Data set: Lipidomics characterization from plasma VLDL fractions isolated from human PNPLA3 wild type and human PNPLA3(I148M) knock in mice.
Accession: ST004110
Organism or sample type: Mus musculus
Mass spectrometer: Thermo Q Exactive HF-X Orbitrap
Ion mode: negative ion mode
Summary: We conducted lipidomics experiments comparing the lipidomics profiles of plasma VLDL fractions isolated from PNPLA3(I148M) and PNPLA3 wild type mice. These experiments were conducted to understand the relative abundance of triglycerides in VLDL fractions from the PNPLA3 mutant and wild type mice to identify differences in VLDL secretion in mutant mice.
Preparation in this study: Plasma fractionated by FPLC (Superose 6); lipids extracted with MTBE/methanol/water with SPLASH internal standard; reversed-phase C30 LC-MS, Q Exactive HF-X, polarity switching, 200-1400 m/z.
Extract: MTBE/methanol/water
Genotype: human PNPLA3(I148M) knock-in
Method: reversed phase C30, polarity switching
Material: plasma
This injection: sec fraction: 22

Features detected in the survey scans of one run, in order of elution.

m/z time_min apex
372.9019 25.79 1.7e5
502.8601 25.80 7.6e4
570.8477 25.82 7.7e4
249.0063 25.83 1.1e5
365.8846 25.83 7.4e4
215.8684 25.85 2.0e5
227.8942 25.85 1.7e5
239.9497 25.85 1.3e5
293.8853 25.85 9.7e4
317.9658 25.85 8.5e4
248.9494 25.94 8.8e4
352.8544 25.95 1.7e5
303.9139 25.95 1.6e5
217.8653 25.95 1.5e5
272.8991 25.95 7.0e4
440.8895 26.00 1.1e5
248.9450 26.01 1.1e5
249.0023 26.03 9.6e4
225.8972 26.12 1.3e5
249.0423 26.15 2.0e5
224.9685 26.17 6.4e4
225.8971 26.23 9.2e4
446.9063 26.26 6.8e4
248.9046 26.30 2.0e5
225.8971 26.35 1.4e5
215.8683 26.35 1.1e5
253.1448 26.37 5.1e4
248.9973 26.41 7.5e4
259.9362 26.43 5.4e4
248.8995 26.44 2.3e5
249.0023 26.47 7.1e4
248.9034 26.58 1.9e5
248.8970 26.64 1.4e5
249.0471 26.65 2.1e5
249.0425 26.71 1.7e5
202.9180 26.82 1.3e5
200.9192 26.87 1.6e5
249.0501 26.87 1.0e5
249.0423 26.90 1.8e5
245.9891 26.90 5.0e4
249.0041 26.96 7.9e4
248.9046 26.99 1.5e5
248.9973 26.99 7.9e4
224.9735 27.18 5.9e4
390.8219 27.18 5.0e4
249.0088 27.20 8.0e4
324.8692 27.21 6.6e4
248.9494 27.23 7.2e4
224.9705 27.33 7.3e4
258.8782 27.33 5.4e4
250.9810 27.35 5.8e4
258.9166 27.36 5.4e4
212.9647 27.44 6.4e4
256.8812 27.44 5.4e4
249.0020 27.53 1.0e5
248.9973 27.56 8.3e4
249.0020 27.68 1.1e5
258.9165 27.69 5.3e4
248.9445 27.72 1.0e5
248.8501 27.72 7.7e4
325.1846 27.83 5.8e4
356.8882 27.83 5.5e4
239.9030 27.84 5.0e4
226.9657 27.86 6.1e4
249.9637 27.92 5.5e4
247.1052 27.93 5.7e4
224.9740 28.01 8.6e4
438.8079 28.02 5.3e4
225.8973 28.05 5.5e4
239.9029 28.07 5.0e4
242.1765 28.08 5.6e4
331.9731 28.08 5.0e4
248.9973 28.10 1.2e5
326.8659 28.10 5.6e4
392.9487 28.11 5.0e4
248.9391 28.21 1.3e5
394.8910 28.24 7.1e4
265.0714 28.27 6.1e4
248.8961 28.28 1.7e5
359.9028 28.28 5.2e4
235.9192 28.33 5.5e4
356.8882 28.34 5.6e4
258.9164 28.36 5.7e4
243.0605 28.37 5.9e4
456.7975 28.39 5.6e4
249.9636 28.40 5.4e4
225.8972 28.45 1.3e5
215.8684 28.45 9.2e4
303.9141 28.45 8.2e4
273.0342 28.45 7.0e4
324.8690 28.45 6.6e4
227.7935 28.46 5.9e4
237.9306 28.46 5.1e4
248.7300 28.52 8.1e4
248.9973 28.57 1.2e5
438.8078 28.57 5.9e4
242.1765 28.57 5.6e4
229.9977 28.57 5.4e4
272.8990 28.59 6.8e4
258.9166 28.62 5.0e4
235.9332 28.65 5.0e4
359.9028 28.71 5.5e4
356.8881 28.76 5.6e4
536.9298 28.77 5.3e4
225.8971 28.79 1.2e5
215.8683 28.79 7.3e4
316.9487 28.79 5.9e4
326.9038 28.79 5.6e4
237.9306 28.79 5.3e4
235.9192 28.80 5.5e4
